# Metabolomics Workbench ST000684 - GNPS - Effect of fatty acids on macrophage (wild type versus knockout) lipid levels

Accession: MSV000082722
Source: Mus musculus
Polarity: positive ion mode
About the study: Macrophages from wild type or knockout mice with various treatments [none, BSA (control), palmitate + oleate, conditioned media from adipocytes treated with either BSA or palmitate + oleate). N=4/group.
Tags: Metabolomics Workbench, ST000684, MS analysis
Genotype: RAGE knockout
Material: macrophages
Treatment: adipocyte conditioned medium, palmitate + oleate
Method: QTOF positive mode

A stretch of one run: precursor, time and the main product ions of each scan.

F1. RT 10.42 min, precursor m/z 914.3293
major | 914.326; 610.873; 609.866; 611.878
moderate | 612.885; 613.891
minor | 608.859; 897.778; 614.893; 592.535; 566.519; 640.536; 626.522; 627.523

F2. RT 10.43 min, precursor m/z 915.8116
major | 611.879; 612.885; 613.892
moderate | 610.874; 915.813
minor | 614.896; 913.412; 609.866

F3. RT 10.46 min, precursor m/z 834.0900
major | 562.526; 561.519
moderate | 560.516; 816.761; 577.525; 563.521; 552.511; 551.501; 536.510; 577.503; 534.489
minor | 576.510; 548.474; 559.505

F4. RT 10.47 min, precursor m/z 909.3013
major | 102.129
moderate | 103.131
minor | 909.302; 627.533; 892.784; 551.503; 103.088; 562.522; 577.519; 610.530; 653.553; 608.863

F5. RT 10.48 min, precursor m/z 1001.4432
major | 656.578; 829.733
moderate | 856.747; 552.500; 825.751; 655.563; 825.795; 195.037; 551.503; 652.524; 119.034; 552.530; 855.738; 829.685

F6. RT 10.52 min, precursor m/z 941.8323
major | 941.832
moderate | 856.745
minor | 59.063; 855.770; 897.759; 924.797; 855.713; 600.500; 857.759; 905.697; 551.502; 599.519; 577.518; 603.547

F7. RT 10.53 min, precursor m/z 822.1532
major | 549.487; 551.503
moderate | 523.466; 577.519
minor | 523.489; 735.601; 548.501; 522.508

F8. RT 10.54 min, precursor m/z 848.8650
major | 577.519; 549.482; 575.504
moderate | 551.503
minor | 603.528; 578.515; 831.840; 831.765; 239.232; 578.553; 550.483

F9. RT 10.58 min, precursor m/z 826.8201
major | 553.510; 552.507
moderate | 551.504
minor | 753.732

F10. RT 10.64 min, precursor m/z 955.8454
major | 955.852
moderate | 656.566; 938.822
minor | 682.584; 578.522; 655.563; 870.763; 577.519; 681.583; 654.548; 604.538; 653.540; 343.300; 603.538

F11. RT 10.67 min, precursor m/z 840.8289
major | 567.528; 566.524; 553.512; 552.508
moderate | 565.520; 551.505; 539.493; 581.543; 538.491
minor | 580.541; 767.752; 537.489; 838.118

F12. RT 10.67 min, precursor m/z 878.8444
major | 579.528; 578.523; 605.545
moderate | 577.519; 604.538
minor | 603.530; 88.113; 861.790; 591.537; 580.535; 551.505; 576.505; 581.541; 606.555

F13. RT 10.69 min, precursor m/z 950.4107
major | 950.405; 645.948
moderate | 613.891
minor | 646.946; 651.536; 890.734; 933.837; 644.953; 551.505; 614.884; 102.129; 612.896; 605.549; 88.113

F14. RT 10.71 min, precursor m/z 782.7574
major | 509.493; 537.523; 782.752
moderate | 523.468; 765.735
minor | 551.500; 184.070

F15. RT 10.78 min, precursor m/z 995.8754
major | 995.866
moderate | 910.797; 935.759
minor | 59.063; 883.792; 911.802; 577.510; 883.770; 551.511; 913.811; 937.804; 580.531; 934.738; 935.831

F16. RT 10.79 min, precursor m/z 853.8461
major | 580.536; 552.505; 579.532; 551.502
minor | 780.758; 239.236; 851.091; 581.540

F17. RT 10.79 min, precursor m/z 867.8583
major | 580.536; 579.533
moderate | 594.551; 593.548; 566.519; 552.503
minor | 551.501; 565.519

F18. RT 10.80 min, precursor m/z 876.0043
major | 577.516
moderate | 603.533; 576.534; 575.525
minor | 604.539; 602.524; 858.792; 589.553; 859.792; 590.570; 590.547

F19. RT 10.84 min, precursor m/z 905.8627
major | 606.553; 604.538; 605.550
moderate | 603.534; 632.569; 578.521
minor | 631.566; 577.519; 888.807; 580.534; 607.562; 608.571; 579.536

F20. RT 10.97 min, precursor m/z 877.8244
major | 578.523; 577.519
moderate | 604.538; 603.534
minor | 59.062; 860.790; 605.550; 590.552

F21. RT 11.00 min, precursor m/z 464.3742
major | 464.367
moderate | 74.098
minor | 88.113; 447.122; 431.100; 343.019; 301.138; 341.015; 102.130; 166.085; 447.109; 447.323; 171.138; 186.164

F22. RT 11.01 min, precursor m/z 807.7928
major | 551.535; 807.794
moderate | 565.549; 537.523
minor | 523.512; 790.801

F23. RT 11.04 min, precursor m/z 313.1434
major | 149.022; 91.054; 313.147
moderate | 205.085
minor | 296.190; 295.223; 105.025; 269.040; 239.078; 121.030; 170.074; 65.040; 253.179; 210.929

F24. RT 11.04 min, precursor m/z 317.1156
major | 317.117
moderate | 256.968
minor | 299.162; 271.214; 88.114; 282.211; 257.275; 102.091; 98.978; 282.247; 59.062; 156.026; 111.048; 102.127

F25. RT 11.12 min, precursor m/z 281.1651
major | 151.028; 150.026
moderate | 149.022; 281.163; 207.092
minor | 206.088; 205.084; 121.027; 122.031; 123.034

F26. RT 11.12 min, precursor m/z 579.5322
major | 301.141; 579.533

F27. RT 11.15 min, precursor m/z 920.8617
major | 920.855
moderate | 647.598
minor | 621.579; 649.615; 661.605; 563.505; 551.500; 549.483; 88.113; 577.523; 635.594; 675.627; 619.566; 633.580

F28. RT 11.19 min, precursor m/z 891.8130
major | 618.590; 592.573
moderate | 617.586; 591.571; 874.831; 604.541
minor | 59.063; 564.540; 552.508; 590.557; 551.503; 620.604; 603.537; 538.527

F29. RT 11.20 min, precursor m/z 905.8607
major | 606.551; 604.538; 551.502; 605.551
moderate | 603.529; 59.062; 577.518; 888.830; 632.574; 888.908; 628.542; 845.707; 631.561
minor | 632.602

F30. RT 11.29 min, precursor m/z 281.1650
major | 151.028; 150.027; 149.023
moderate | 281.166; 207.090
minor | 206.089; 205.088; 122.032; 121.028; 123.033

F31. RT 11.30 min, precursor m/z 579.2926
major | 301.141
moderate | 579.291

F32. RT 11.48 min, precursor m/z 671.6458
major | 671.644; 573.485; 551.504
moderate | 393.296
minor | 574.489; 123.116; 415.217; 239.235; 635.099; 120.965; 635.593; 301.140; 552.508

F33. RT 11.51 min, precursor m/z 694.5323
major | 579.536
moderate | 694.534

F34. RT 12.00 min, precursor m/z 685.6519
major | 685.659
minor | 649.117; 391.285; 123.117; 649.617; 587.496; 468.412; 683.471; 565.547; 149.023; 279.156; 565.518

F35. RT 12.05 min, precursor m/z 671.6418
major | 671.644
moderate | 573.484; 551.503
minor | 635.102; 635.601; 123.116; 393.297; 669.497; 120.966; 670.004; 415.219

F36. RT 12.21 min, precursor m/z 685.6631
major | 685.658
minor | 649.115; 649.617; 123.116; 391.283; 587.498; 565.536; 683.465; 468.412

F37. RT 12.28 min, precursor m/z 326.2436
major | 285.167; 326.240; 88.112
moderate | 309.228; 265.984; 155.031; 229.105
minor | 266.991; 89.116; 224.973; 266.003; 171.114; 102.127; 59.051

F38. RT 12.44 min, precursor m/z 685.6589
major | 685.660
minor | 649.114; 123.116; 649.616; 391.284; 468.409; 683.465
